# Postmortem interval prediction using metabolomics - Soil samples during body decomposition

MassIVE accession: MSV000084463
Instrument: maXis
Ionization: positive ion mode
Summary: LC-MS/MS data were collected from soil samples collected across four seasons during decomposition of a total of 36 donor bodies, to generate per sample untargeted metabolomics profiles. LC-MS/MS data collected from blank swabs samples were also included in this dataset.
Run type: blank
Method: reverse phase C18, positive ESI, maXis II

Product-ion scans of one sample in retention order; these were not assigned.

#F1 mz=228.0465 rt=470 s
# Mass,intensity
97.100,1.000
95.032,0.816
105.040,0.734
105.025,0.408

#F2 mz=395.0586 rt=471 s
# Mass,intensity
337.109,1.000
80.949,0.308
338.123,0.259
367.209,0.174
293.131,0.144
377.285,0.075
304.061,0.055

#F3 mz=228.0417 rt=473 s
# Mass,intensity
228.038,1.000
213.042,0.182
133.060,0.156
150.051,0.148
105.038,0.116

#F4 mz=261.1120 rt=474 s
# Mass,intensity
199.153,1.000
146.037,0.605
204.983,0.582
151.133,0.465
258.249,0.128

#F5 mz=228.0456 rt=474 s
# Mass,intensity
228.047,1.000
181.982,0.108
146.987,0.099
105.030,0.080

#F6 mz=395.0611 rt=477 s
# Mass,intensity
337.111,1.000
338.110,0.429
326.905,0.171
338.038,0.159
253.124,0.156
195.124,0.150
274.993,0.114
393.290,0.111
337.052,0.099

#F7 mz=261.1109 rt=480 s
# Mass,intensity
261.111,1.000
203.029,0.111
109.863,0.028

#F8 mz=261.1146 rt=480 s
# Mass,intensity
261.130,1.000
261.114,0.937
260.918,0.189
261.598,0.055

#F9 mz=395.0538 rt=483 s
# Mass,intensity
337.105,1.000
338.108,0.188
338.080,0.145
338.042,0.129
339.094,0.115
377.304,0.111
270.987,0.104
339.123,0.102
337.034,0.094
393.210,0.088
352.248,0.084
379.316,0.082
353.280,0.057
357.209,0.035
319.983,0.021

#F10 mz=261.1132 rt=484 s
# Mass,intensity
261.110,1.000
121.099,0.097

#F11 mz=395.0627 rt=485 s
# Mass,intensity
337.108,1.000
338.127,0.132
377.331,0.120
336.995,0.113
327.228,0.071
358.184,0.071
245.058,0.067
338.092,0.061
341.318,0.037
383.263,0.034

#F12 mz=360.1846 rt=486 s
# Mass,intensity
163.077,1.000
341.298,0.181
178.132,0.171
317.295,0.165
164.076,0.149
90.968,0.146
163.002,0.127
210.119,0.127
343.154,0.095
195.779,0.063
268.090,0.063

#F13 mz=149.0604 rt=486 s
# Mass,intensity
149.062,1.000
105.033,0.540
133.896,0.159

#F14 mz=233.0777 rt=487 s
# Mass,intensity
233.080,1.000
196.125,0.112
153.049,0.037

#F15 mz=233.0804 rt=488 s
# Mass,intensity
233.079,1.000
191.100,0.101
193.109,0.099
208.879,0.098
101.005,0.019

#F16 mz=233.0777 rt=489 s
# Mass,intensity
233.078,1.000
233.049,0.287

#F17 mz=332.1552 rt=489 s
# Mass,intensity
149.060,1.000
330.242,0.123
289.227,0.114
152.104,0.100
105.033,0.097
150.058,0.097
261.226,0.090
227.194,0.088
292.188,0.071
96.135,0.047

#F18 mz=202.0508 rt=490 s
# Mass,intensity
202.048,1.000
161.100,0.113
134.033,0.105

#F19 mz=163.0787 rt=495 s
# Mass,intensity
105.027,1.000
160.840,0.370

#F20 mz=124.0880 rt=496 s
# Mass,intensity
124.088,1.000
107.053,0.022

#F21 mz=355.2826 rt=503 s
# Mass,intensity
355.284,1.000
331.275,0.583
131.102,0.436
353.257,0.436
250.181,0.301
310.216,0.301
147.078,0.289
171.088,0.258
213.164,0.258
296.154,0.239
345.833,0.203
351.839,0.080

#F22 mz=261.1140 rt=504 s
# Mass,intensity
261.115,1.000
128.058,0.122
244.123,0.111
236.108,0.063

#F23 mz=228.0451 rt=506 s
# Mass,intensity
228.044,1.000
158.962,0.104
186.181,0.049

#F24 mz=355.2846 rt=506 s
# Mass,intensity
230.136,1.000
154.084,0.860
353.282,0.860
110.118,0.465

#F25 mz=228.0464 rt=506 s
# Mass,intensity
228.044,1.000
158.972,0.147
182.156,0.117
132.995,0.101
123.087,0.095
211.102,0.053
193.823,0.029

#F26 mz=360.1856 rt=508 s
# Mass,intensity
163.079,1.000
164.080,0.175
163.056,0.166
221.089,0.114
358.362,0.098
341.182,0.096
160.092,0.089
303.098,0.085
184.894,0.081
190.903,0.062
109.012,0.039

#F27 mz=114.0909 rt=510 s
# Mass,intensity
114.096,1.000
113.073,0.198
114.066,0.184

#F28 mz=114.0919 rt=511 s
# Mass,intensity
114.093,1.000
114.070,0.365
113.053,0.286
114.040,0.170

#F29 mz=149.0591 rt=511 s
# Mass,intensity
149.059,1.000
149.029,0.204
149.131,0.143
148.074,0.113
149.100,0.103

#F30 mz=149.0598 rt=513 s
# Mass,intensity
149.061,1.000
105.035,0.113

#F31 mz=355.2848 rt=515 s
# Mass,intensity
355.282,1.000
353.132,0.125
207.025,0.120
307.321,0.100
163.083,0.096
286.024,0.088
313.298,0.088
168.999,0.076
311.215,0.068

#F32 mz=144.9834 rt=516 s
# Mass,intensity
121.967,1.000
103.957,0.201
86.047,0.130
123.892,0.117
131.953,0.109
123.961,0.095

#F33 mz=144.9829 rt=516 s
# Mass,intensity
121.968,1.000
144.987,0.732
103.953,0.166
131.904,0.141
88.085,0.127
122.965,0.116

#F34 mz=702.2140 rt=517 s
# Mass,intensity
371.096,1.000
355.075,0.940
223.068,0.881
299.065,0.779
445.122,0.715
429.099,0.596
359.028,0.588
225.050,0.586
372.100,0.556
297.086,0.482
284.999,0.422
356.074,0.331
365.132,0.325
373.100,0.301
224.059,0.291
281.046,0.285
447.103,0.237
337.080,0.233
361.015,0.205
358.981,0.203
337.116,0.177
286.009,0.175
519.140,0.175
357.054,0.167
446.103,0.161
300.065,0.159
301.043,0.159
356.042,0.159
360.028,0.159
374.087,0.155
282.045,0.145
272.977,0.143
167.056,0.139
163.072,0.135
297.060,0.129
228.038,0.125

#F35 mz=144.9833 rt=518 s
# Mass,intensity
121.967,1.000
122.966,0.123

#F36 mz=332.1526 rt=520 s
# Mass,intensity
149.056,1.000
315.132,0.229
151.098,0.179
165.108,0.146
150.073,0.144
314.973,0.098
172.127,0.055
315.105,0.053
287.281,0.050

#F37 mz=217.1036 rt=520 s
# Mass,intensity
217.103,1.000
117.603,0.103

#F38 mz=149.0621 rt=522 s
# Mass,intensity
149.060,1.000
105.036,0.163
110.087,0.109

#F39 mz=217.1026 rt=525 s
# Mass,intensity
217.101,1.000
216.129,0.161
217.068,0.122

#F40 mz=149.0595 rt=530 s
# Mass,intensity
149.060,1.000
105.031,0.121
